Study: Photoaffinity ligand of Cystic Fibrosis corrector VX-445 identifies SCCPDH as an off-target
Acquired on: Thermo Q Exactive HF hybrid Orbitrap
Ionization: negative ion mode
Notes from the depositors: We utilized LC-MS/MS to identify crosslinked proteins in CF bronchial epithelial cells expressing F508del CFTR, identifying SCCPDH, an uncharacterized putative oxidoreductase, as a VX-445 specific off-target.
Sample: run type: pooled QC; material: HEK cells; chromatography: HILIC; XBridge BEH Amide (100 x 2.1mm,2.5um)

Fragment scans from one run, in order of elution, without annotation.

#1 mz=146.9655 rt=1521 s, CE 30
61.9881	999
68.9958	95
102.9481	98

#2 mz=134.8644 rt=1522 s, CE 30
55.6212	44
60.1327	38
134.8646	999

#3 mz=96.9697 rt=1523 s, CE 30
78.9590	999
96.9695	90

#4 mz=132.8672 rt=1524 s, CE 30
71.9734	44
106.3703	42
125.1018	47
132.8672	999

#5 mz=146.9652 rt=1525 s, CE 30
61.9882	999
89.9475	79
102.9485	114

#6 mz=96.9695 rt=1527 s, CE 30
78.9589	999
96.9696	103

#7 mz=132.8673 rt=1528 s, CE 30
117.5393	36
132.8673	999

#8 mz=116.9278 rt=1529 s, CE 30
99.9260	244
102.1133	32
102.9629	32
116.9279	999

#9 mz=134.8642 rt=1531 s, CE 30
61.1452	36
79.5271	37
83.4626	41
84.0060	40
84.3541	34
100.7453	43
134.8649	999

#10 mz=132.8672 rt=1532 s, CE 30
59.1881	32
64.6429	36
64.8264	33
75.5494	36
123.8334	40
132.8672	999

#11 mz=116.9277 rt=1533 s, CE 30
99.9258	213
104.9122	37
104.9642	35
116.9277	999

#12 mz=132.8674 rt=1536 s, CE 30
74.0797	42
77.9301	38
132.8671	999
